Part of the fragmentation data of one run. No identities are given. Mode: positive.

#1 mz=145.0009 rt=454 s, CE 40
# large (> 25 %)
62.9484,103.9742,121.9846,139.9956
# small (≤ 25 %)
60.9958,68.9824,86.9928,117.0398,135.0499

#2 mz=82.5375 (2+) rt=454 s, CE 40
# large (> 25 %)
62.0243,71.0295
# small (≤ 25 %)
55.0547,62.5251,63.0231,71.5302,72.0281,80.0348,100.0244

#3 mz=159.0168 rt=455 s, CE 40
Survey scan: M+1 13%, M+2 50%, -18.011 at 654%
# large (> 25 %)
58.9539,76.9643,99.9801,117.9904,136.0008
# small (≤ 25 %)
94.9747,99.0293,100.0235,117.0396,118.9920,137.0010,137.0213,154.0114,155.0331

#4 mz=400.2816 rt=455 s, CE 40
# large (> 25 %)
198.9258,200.9229,221.9416,223.9387,320.2438,322.2585,323.2602,335.8712,340.2260,341.2147,354.9081,358.2345,359.2368
# small (≤ 25 %)
110.0090,128.0190,199.9271,240.9709,242.9697

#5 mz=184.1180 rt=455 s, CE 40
# large (> 25 %)
101.9772,119.9875
# small (≤ 25 %)
60.9511,83.0150,84.0116,99.0292,101.0257,102.0213,102.9782,117.0396,118.0410,119.0369,120.9886,137.9980,143.0033,145.0340,157.0707,161.0138

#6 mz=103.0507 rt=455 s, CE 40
# large (> 25 %)
62.0243,71.0295,82.0141,100.0245
# small (≤ 25 %)
61.9515,62.9485,80.0348,83.0150,101.0256

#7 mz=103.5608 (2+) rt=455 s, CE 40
# large (> 25 %)
62.0243,71.0295,82.0141,100.0245
# small (≤ 25 %)
61.9517,62.5250,62.9484,63.0230,71.5302,72.0282,80.0350,80.5358,82.5374,83.0151,84.0116,101.0256,102.0218,118.0348

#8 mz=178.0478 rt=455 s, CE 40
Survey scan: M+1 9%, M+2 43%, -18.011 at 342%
# large (> 25 %)
58.9539,76.9643,117.9905,136.0008,137.0218
# small (≤ 25 %)
77.9651,94.9747,97.0011,99.9801,100.0242,115.0114,118.9920,137.0016,154.0113,155.0121,155.0347,160.0375

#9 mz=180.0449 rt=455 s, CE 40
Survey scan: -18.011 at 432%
# large (> 25 %)
60.9511,78.9615,117.0396,119.9876,139.0187,157.0298
# small (≤ 25 %)
68.9826,76.9642,77.9651,86.9931,96.9719,99.0292,100.0244,101.9773,116.0123,135.0499,137.9986,156.0086

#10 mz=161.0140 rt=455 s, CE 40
# large (> 25 %)
60.9510,77.9650,78.9614,101.9771,119.9875,137.9983
# small (≤ 25 %)
58.9539,58.9983,59.9546,76.9643,96.9719,99.0292,100.9811,117.0395,118.9914,119.0368,119.0554,139.0185

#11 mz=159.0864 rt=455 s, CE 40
# large (> 25 %)
58.9539,76.9643,99.9801,117.0397,117.9904,136.0008
# small (≤ 25 %)
58.9983,82.0142,94.9747,99.0293,100.0232,118.0408,118.9919,135.0502,137.0013,137.0219,155.0329

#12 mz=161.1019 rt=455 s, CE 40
# large (> 25 %)
58.9983,60.9510,77.9651,78.9614,101.9772,119.9875,137.9982
# small (≤ 25 %)
59.9547,76.9643,96.9719,99.0293,100.9811,117.0396,118.9916,119.0368,119.0553,128.0189,139.0187

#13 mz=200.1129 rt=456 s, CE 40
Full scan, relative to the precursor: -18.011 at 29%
# large (> 25 %)
58.9539,76.9643,99.9801,117.9904,136.0008
# small (≤ 25 %)
94.9748,99.0293,117.0396,137.0213,141.0063,154.0411,155.0317,157.0706,159.0168,160.0371,172.9778,178.0478,190.9884

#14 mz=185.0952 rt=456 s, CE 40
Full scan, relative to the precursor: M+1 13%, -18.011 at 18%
# large (> 25 %)
60.9958,84.0116,101.0264,102.0220,102.9781,103.9730,117.0396,118.0408,119.0371,119.9874,120.9887,121.9846,136.9964,142.0528,145.0085,145.0346,164.9914,180.9592

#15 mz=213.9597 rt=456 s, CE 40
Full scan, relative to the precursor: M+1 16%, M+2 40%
# large (> 25 %)
180.9594,208.9543,209.9554
# small (≤ 25 %)
55.0548,68.9826,86.9930,130.0165,134.9543,144.9384,162.9490,171.1392,172.9779,180.1448,181.9604,182.1458,190.9438,190.9877,191.9449

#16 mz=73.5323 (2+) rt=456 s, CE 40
# large (> 25 %)
62.0243,71.0295
# small (≤ 25 %)
62.5249,63.0230,71.5302,72.0282,80.0346,82.0141,83.0151,100.0245

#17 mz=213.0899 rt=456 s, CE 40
# large (> 25 %)
208.9543
# small (≤ 25 %)
55.0547,68.9826,70.9802,86.9930,88.9904,107.0007,112.0062,130.0167,134.9543,144.9386,149.0479,162.9489,180.9594,182.1461,190.9442,190.9882

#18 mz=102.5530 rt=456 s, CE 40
# large (> 25 %)
60.0813,62.0243,71.0295,82.0141,100.0245
# small (≤ 25 %)
60.9510,80.0350

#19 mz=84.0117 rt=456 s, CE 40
# large (> 25 %)
63.0229,72.0282
# small (≤ 25 %)
81.0335,84.0115

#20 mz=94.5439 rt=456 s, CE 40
# large (> 25 %)
62.0243,71.0295
# small (≤ 25 %)
53.0191,63.0230,72.0282,82.0141,83.0151,84.0115

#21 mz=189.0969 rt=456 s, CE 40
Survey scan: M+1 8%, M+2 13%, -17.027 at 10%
# large (> 25 %)
68.9826,86.9930,105.0034,147.0501
# small (≤ 25 %)
69.9834,87.9939,106.0043,123.0137,129.0401,148.0514,165.0606

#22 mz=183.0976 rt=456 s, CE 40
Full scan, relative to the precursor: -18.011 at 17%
# large (> 25 %)
58.9983,82.0141,98.9780,99.0292,100.0243,101.9772,116.9884,117.0396,118.9913,119.0552,119.9875,134.9987,140.0553,144.9829,162.9933,172.9778
# small (≤ 25 %)
60.9510,117.9899

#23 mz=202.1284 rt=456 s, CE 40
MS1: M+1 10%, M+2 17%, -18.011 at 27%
# large (> 25 %)
58.9983,60.9511,78.9615,99.0292,100.0239,101.9772,117.0397,118.9910,119.0552,119.9876,137.9978,157.0703
# small (≤ 25 %)
82.0142,117.9899,139.0184,140.0553,191.9896,192.9857

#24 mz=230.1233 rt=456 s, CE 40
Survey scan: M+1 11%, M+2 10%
# large (> 25 %)
68.9826,86.9930,105.0034,128.0192,147.0499
# small (≤ 25 %)
69.9832,82.0141,87.9938,106.0045,110.0089,129.0198,129.0399,148.0514,164.9908,165.0602,170.0658,207.0390,220.9403

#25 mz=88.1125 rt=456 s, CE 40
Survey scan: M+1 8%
# large (> 25 %)
88.1124
# small (≤ 25 %)
55.0549,69.9835,70.0658,70.9803,71.0061,72.0444,80.0841

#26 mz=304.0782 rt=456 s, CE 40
# large (> 25 %)
201.9738,202.9706,218.9832,219.9843,220.9813,262.0313
# small (≤ 25 %)
155.9683,156.9650,172.9780,173.9789,174.9754,190.9885,191.9892,192.9865,200.9726,244.0225,261.0309,263.0280

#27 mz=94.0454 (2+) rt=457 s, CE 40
# large (> 25 %)
62.0243,71.0295
# small (≤ 25 %)
62.5250,63.0230,71.5302,72.0282,82.0141,100.0245

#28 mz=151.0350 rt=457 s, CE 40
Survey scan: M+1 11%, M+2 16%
# large (> 25 %)
68.9826,82.0141,86.9930,100.0245,110.0088,128.0191
# small (≤ 25 %)
66.0194,69.9834,83.0151,87.9938,101.0255,105.0034,111.0100,129.0203

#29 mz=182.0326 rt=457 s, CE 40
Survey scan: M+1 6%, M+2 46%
# large (> 25 %)
58.9983,82.0141,98.9780,99.0293,99.9801,100.0243,116.9884,117.0396,117.9904,134.9987,144.9830,162.9934,172.9778
# small (≤ 25 %)
58.9539,118.9915,119.0551,136.0008,140.0553

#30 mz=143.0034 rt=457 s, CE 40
# large (> 25 %)
59.9991,60.9510,60.9958,101.9773,119.9875,137.9979
# small (≤ 25 %)
58.9983,61.9517,78.0095,79.0064,83.0151,84.0115,100.0284,101.0258,102.0218,118.0410,119.0369,120.9887

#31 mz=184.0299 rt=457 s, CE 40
# large (> 25 %)
99.0293,101.0259,101.9772,117.0396,117.9893,118.0409,118.9863,119.9876,135.9994,136.9962,157.0708,163.9943,164.9913
# small (≤ 25 %)
60.9511,137.9980,145.9839,146.9807,174.9756

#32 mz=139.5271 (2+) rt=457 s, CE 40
# large (> 25 %)
99.0293,117.0396
# small (≤ 25 %)
58.9540,82.0142,99.9802,100.0244,116.0126,117.0089,117.9904,128.0194,135.0500,136.0008

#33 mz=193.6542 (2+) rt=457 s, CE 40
# large (> 25 %)
129.0204,130.0166,170.6381,171.1393,179.6433,182.9566,210.9520,211.9527
# small (≤ 25 %)
55.0547,68.9826,70.9800,111.0098,112.0062,128.0188,161.6323,170.0656,171.6376,212.9492

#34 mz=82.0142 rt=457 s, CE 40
# large (> 25 %)
62.0243,71.0295
# small (≤ 25 %)
80.0348,82.0141

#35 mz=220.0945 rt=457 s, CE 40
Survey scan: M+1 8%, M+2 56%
# large (> 25 %)
58.9539,76.9643,99.9798,117.9903,137.0210,155.0320,201.9737,202.9707
# small (≤ 25 %)
77.9650,94.9747,117.0395,118.9885,136.0003,160.0370,174.9764,178.0475,191.9893,192.9863

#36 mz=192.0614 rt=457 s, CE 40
# large (> 25 %)
68.9826,82.0141,110.0088,128.0191
# small (≤ 25 %)
69.9834,70.9801,86.9931,88.9904,100.0245,105.0034,107.0007,111.0102,129.0203,146.0294,151.0350,170.0661,181.9608,182.9569

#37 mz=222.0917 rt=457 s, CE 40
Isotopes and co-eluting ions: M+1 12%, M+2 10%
# large (> 25 %)
60.9511,78.9615,101.9771,119.9876,139.0186,157.0291,200.0773
# small (≤ 25 %)
96.9720,99.0289,117.0393,137.9980,157.0703,162.0341,180.0460,198.9261,199.0781,203.9716,212.9567

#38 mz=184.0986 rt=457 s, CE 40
# large (> 25 %)
99.0293,99.9788,101.0260,101.9772,117.0396,117.9894,118.0409,118.9861,119.9876,135.9995,136.9963,145.9837,146.9807,157.0707,163.9943,164.9913,173.9789,174.9757

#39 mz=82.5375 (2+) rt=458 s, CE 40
# large (> 25 %)
62.0243,71.0295
# small (≤ 25 %)
62.5249,63.0229,71.5302,72.0283,80.0348,100.0246

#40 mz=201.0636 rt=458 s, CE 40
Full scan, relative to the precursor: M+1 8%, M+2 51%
# large (> 25 %)
76.9643,98.9780,99.9799,116.9883,117.0396,117.9903,134.9986,136.0003,144.9830,162.9934,172.9778,190.9882
# small (≤ 25 %)
58.9539,58.9983,99.0292,119.0556,126.9726,191.9893

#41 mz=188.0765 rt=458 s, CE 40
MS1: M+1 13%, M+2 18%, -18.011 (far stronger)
# large (> 25 %)
68.9826,86.9930,105.0034,147.0502
# small (≤ 25 %)
100.0243,110.0087,123.0138,128.0191,129.0398,146.0302,165.0618

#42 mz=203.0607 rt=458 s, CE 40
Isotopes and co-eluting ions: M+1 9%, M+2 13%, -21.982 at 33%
# large (> 25 %)
58.9983,60.9511,78.9615,100.9755,101.9772,117.0397,118.9860,119.9876,136.9963,137.9978,146.9808,164.9912,174.9757,192.9862
# small (≤ 25 %)
99.0293,119.0545,139.0188,157.0699

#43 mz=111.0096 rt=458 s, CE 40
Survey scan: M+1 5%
# large (> 25 %)
69.9834,70.9801,83.0151,84.0116,87.9939,88.9905,101.0257,102.0220,106.0044,107.0008
# small (≤ 25 %)
68.9826,82.0141,86.9929,88.0048,100.0248,105.0033,111.0099

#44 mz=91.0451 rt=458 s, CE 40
# large (> 25 %)
71.0294,82.0142
# small (≤ 25 %)
57.0162,58.9983,59.0499,62.0244,66.0219,70.9983,72.0283,80.0360,83.0157

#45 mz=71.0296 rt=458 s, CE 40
# large (> 25 %)
62.0243,71.0296
# small (≤ 25 %)
53.9804,55.0548,62.5250,63.0228,64.8405

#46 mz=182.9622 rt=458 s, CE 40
# large (> 25 %)
58.9983,82.0141,98.9780,99.0292,100.0243,116.9883,117.0396,117.9898,119.0551,119.9875,134.9986,140.0553,144.9828,162.9933,172.9777
# small (≤ 25 %)
99.9793,126.9724,135.9998

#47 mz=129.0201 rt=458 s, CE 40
# large (> 25 %)
68.9826,86.9930,88.1123,105.0034
# small (≤ 25 %)
69.0705,69.9834,70.9805,83.0151,84.0115,87.9940,88.9907,101.0251,102.0220,106.0040,112.0997,119.0366,123.0133,129.0208

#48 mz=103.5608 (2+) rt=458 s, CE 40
# large (> 25 %)
62.0243,71.0295,82.0141,100.0245
# small (≤ 25 %)
62.5250,63.0230,71.5301,72.0283,73.5322,80.0348,80.5359,82.5376,83.0151,84.0116,101.0256,102.0219,118.0348

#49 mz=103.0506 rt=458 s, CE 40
# large (> 25 %)
62.0243,71.0295,82.0141,100.0245
# small (≤ 25 %)
80.0350,83.0152,101.0257

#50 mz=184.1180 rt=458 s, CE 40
# large (> 25 %)
99.0293,101.0260,101.9772,102.0220,117.0396,117.9901,118.0408,118.9862,119.9876,135.9995,136.9964,146.9806,157.0707,163.9944,164.9912,173.9787,174.9758
# small (≤ 25 %)
83.0152

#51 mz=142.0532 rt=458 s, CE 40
# large (> 25 %)
58.9983,82.0141,99.0292,100.0243,117.0396,119.9876
# small (≤ 25 %)
58.0657,59.9991,60.9511,77.0088,101.0260,101.9772,118.0392,118.9914,119.0371,119.0555,135.0502,137.9980

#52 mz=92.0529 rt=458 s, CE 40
# large (> 25 %)
66.0222,71.0294,80.0356,82.0139,83.0152
# small (≤ 25 %)
62.0244,72.0205,72.0284,84.0117

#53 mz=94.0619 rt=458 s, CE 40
# large (> 25 %)
62.0243,71.0295
# small (≤ 25 %)
53.0191,63.0229,72.0282,82.0141

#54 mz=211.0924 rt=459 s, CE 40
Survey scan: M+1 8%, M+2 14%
# large (> 25 %)
68.9826,86.9930,105.0033,110.0087,128.0191,147.0500
# small (≤ 25 %)
82.0141,87.9939,100.0245,111.0099,129.0201,129.0403,146.0293,148.0514,151.0347,164.9913,165.0604,170.0657

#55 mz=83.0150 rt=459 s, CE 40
# large (> 25 %)
62.0243,71.0295
# small (≤ 25 %)
63.0229,72.0281,83.0152

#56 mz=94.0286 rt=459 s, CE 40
# large (> 25 %)
62.0243,71.0295
# small (≤ 25 %)
53.0191,63.0229,72.0282,82.0141,83.0150

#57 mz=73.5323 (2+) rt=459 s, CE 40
# large (> 25 %)
62.0243,71.0295
# small (≤ 25 %)
62.5251,63.0230,71.5302,72.0281,80.0348,82.0142,100.0245

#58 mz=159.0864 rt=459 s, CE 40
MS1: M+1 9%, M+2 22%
# large (> 25 %)
58.9538,58.9983,76.9643,99.0293,99.9801,117.0396,117.9904
# small (≤ 25 %)
82.0141,94.9747,100.0236,118.0407,119.0370,119.0554,128.0190,135.0501,136.0007,137.0215,140.0553

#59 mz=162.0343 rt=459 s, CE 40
# large (> 25 %)
60.9510,78.9614,101.9772,119.9875
# small (≤ 25 %)
58.9982,59.9991,60.9958,79.9621,84.0115,96.9718,102.0216,118.0407,119.0370,120.9888,128.0189,130.0165,137.9978,139.0191

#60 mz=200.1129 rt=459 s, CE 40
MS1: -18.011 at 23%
# large (> 25 %)
76.9643,98.9779,99.9800,116.9884,117.0395,117.9904,134.9986,144.9829,154.0413,162.9934,172.9776,190.9882
# small (≤ 25 %)
58.9538,99.0292,126.9725,136.0007,137.0212,155.0306

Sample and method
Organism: Homo sapiens
Mass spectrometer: Thermo Q Exactive HF-X Orbitrap
Study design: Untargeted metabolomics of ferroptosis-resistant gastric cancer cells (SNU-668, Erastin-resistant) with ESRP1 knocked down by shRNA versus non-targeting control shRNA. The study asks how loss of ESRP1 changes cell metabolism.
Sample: method: positive ion mode; strain: SNU-668 Erastin-resistant; material: gastric cancer cells; genotype: non-targeting control shRNA; chromatography: Reversed phase; ACQUITY UPLC HSS T3 (100 x 2.1 mm, 1.8 µm)
Project: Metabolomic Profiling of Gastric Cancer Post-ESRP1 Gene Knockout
